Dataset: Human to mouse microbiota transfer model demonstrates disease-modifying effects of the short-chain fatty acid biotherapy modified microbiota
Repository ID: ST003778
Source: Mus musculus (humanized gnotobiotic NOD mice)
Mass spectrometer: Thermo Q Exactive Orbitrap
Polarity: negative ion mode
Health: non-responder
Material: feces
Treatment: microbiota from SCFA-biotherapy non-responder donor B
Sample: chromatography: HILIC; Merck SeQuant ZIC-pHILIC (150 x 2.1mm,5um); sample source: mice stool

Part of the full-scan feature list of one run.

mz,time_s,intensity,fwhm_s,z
491.3191,186,3.5e6,16,-
493.3348,187,8.6e6,18,1
573.4517,187,4.9e6,15,1
575.4668,187,3.2e6,17,-
477.3038,188,5.7e6,17,1
461.2480,189,5.3e6,16,2
507.3137,189,5.0e6,18,-
465.3037,190,2.7e7,17,1
479.3191,190,4.9e6,18,-
593.4772,190,3.9e6,14,1
567.4621,191,3.3e6,13,-
337.3112,191,3.7e6,12,-
591.4616,191,3.3e6,15,1
495.3099,191,3.0e6,6,-
309.2798,195,3.1e7,46,1
329.2492,196,2.9e7,32,1
311.2955,196,5.8e6,19,-
445.3321,196,4.4e6,14,1
284.2679,197,2.3e7,44,-
307.2642,198,9.2e6,18,-
314.6207,198,6.6e6,13,-
331.2639,199,7.0e6,33,-
281.2895,200,5.1e6,9,-
325.1839,200,4.8e6,11,-
549.2875,200,4.7e6,9,-
268.2363,201,5.2e6,6,-
283.2657,201,8.9e7,55,-
281.2067,201,7.4e6,25,-
355.2855,201,5.3e6,12,-
187.0974,201,5.2e6,5,-
311.1686,201,4.8e6,10,-
306.2519,201,4.7e6,11,-
269.2486,202,1.2e7,21,-
493.2931,202,9.0e6,17,-
281.2806,203,1.2e7,52,-
305.2488,204,1.9e7,50,-
302.2205,204,1.5e7,13,-
211.1338,204,6.5e6,11,-
279.2326,205,3.8e9,50,1
281.2484,205,1.8e9,52,1
327.2327,205,1.9e8,44,1
303.2329,205,5.6e7,42,1
559.4724,205,4.2e7,19,-
635.5242,205,2.6e7,43,-
537.4868,205,1.2e7,12,-
509.2873,205,5.6e6,15,-
277.2171,206,2.8e8,45,1
301.2171,206,4.1e7,40,-
535.4720,206,1.4e7,20,1
378.1369,206,6.9e6,16,-
295.2640,206,6.0e6,16,-
255.2327,207,7.3e8,52,1
254.2205,207,1.8e7,33,-
314.1194,207,1.6e7,22,-
563.5018,207,1.4e7,21,-
637.5372,207,7.8e6,40,-
327.2129,207,6.7e6,16,-
561.4877,208,3.9e7,24,1
633.5090,208,2.7e7,37,1
343.2276,208,7.8e6,33,-
609.5085,208,7.6e6,26,-
557.4555,208,7.1e6,20,-
279.2841,209,1.9e7,13,-
279.1726,209,1.3e7,10,-
467.2766,209,4.7e6,11,-
281.3001,210,8.9e6,19,-
378.1740,210,8.0e6,18,-
483.2722,210,7.0e6,23,-
564.5066,210,5.4e6,14,-
389.2462,210,5.3e6,55,-
241.2171,210,1.3e8,41,1
253.2171,210,9.3e7,34,-
295.2276,210,7.6e7,33,-
560.4757,210,1.7e7,23,-
353.2693,210,1.4e7,76,-
636.5270,210,1.1e7,24,-
283.2512,210,9.7e6,15,-
551.3029,210,7.5e6,36,-
265.2170,210,4.9e6,41,-
92.0652,210,3.4e6,7,-
227.2015,211,4.5e7,28,-
279.2647,211,2.5e7,46,-
267.2328,211,2.2e7,36,1
279.1911,211,1.6e7,25,-
162.0229,211,9.4e6,17,-
631.4924,211,4.2e6,23,-
297.2433,212,8.1e7,28,-
299.2591,212,5.6e7,30,1
213.1858,212,7.3e6,15,-
392.1530,212,6.4e6,14,-
239.2014,212,5.9e6,23,-
295.2638,212,5.0e6,18,-
293.1766,212,4.8e6,21,-
315.1273,213,3.2e7,17,-
296.2311,214,1.5e7,23,-
277.2013,214,4.9e6,12,-
293.2119,215,2.8e7,23,1
396.1845,215,2.4e7,19,-
509.2881,215,4.7e6,20,-
271.2278,216,1.6e7,16,-
